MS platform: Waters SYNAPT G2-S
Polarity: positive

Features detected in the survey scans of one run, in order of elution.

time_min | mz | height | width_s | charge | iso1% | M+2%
0.63 | 100.075 | 2.2e3 | 20 | - | - | -
0.71 | 160.095 | 2.6e3 | 33 | - | - | -
0.71 | 125.070 | 2.5e3 | 20 | - | - | -
0.77 | 123.055 | 2.2e3 | 12 | - | - | -
0.77 | 154.048 | 2.0e3 | 17 | - | - | -
0.77 | 124.086 | 1.6e3 | 22 | - | - | -
0.77 | 158.091 | 1.3e3 | 20 | - | - | -
0.77 | 114.091 | 9.8e2 | 17 | - | - | -
0.77 | 186.111 | 9.3e2 | 20 | - | - | -
0.77 | 260.055 | 7.1e2 | 37 | - | - | -
0.85 | 170.079 | 2.4e3 | 37 | - | - | -
0.85 | 226.067 | 2.3e3 | 20 | - | - | -
0.85 | 269.072 | 2.3e3 | 20 | - | - | -
0.85 | 144.065 | 2.3e3 | 17 | - | - | -
0.85 | 158.116 | 2.2e3 | 13 | - | - | -
0.85 | 180.086 | 2.1e3 | 17 | - | - | -
0.85 | 154.085 | 1.8e3 | 20 | - | - | -
0.85 | 196.059 | 1.5e3 | 20 | - | - | -
0.85 | 215.100 | 1.4e3 | 20 | - | - | -
0.85 | 316.099 | 1.2e3 | 33 | - | - | -
0.85 | 228.082 | 1.1e3 | 37 | - | - | -
0.85 | 186.075 | 1.1e3 | 17 | - | - | -
0.85 | 200.126 | 9.8e2 | 25 | - | - | -
0.85 | 271.103 | 9.5e2 | 17 | - | - | -
0.85 | 242.099 | 8.2e2 | 33 | - | - | -
0.91 | 299.931 | 1.9e3 | 15 | - | - | -
0.91 | 261.092 | 1.6e3 | 28 | - | - | -
0.91 | 112.050 | 1.4e3 | 24 | - | - | -
0.91 | 145.965 | 1.4e3 | 15 | - | - | -
0.91 | 261.986 | 1.3e3 | 15 | - | - | -
0.91 | 223.936 | 1.3e3 | 20 | - | - | -
0.91 | 341.023 | 1.1e3 | 20 | - | - | -
0.91 | 171.148 | 9.5e2 | 85 | - | - | -
0.91 | 344.086 | 8.2e2 | 17 | - | - | -
0.99 | 215.137 | 2.2e3 | 20 | - | - | -
0.99 | 173.960 | 1.9e3 | 20 | - | - | -
0.99 | 185.102 | 1.8e3 | 24 | - | - | -
0.99 | 245.096 | 1.7e3 | 24 | - | - | -
0.99 | 134.059 | 1.7e3 | 12 | - | - | -
0.99 | 137.059 | 1.6e3 | 20 | - | - | -
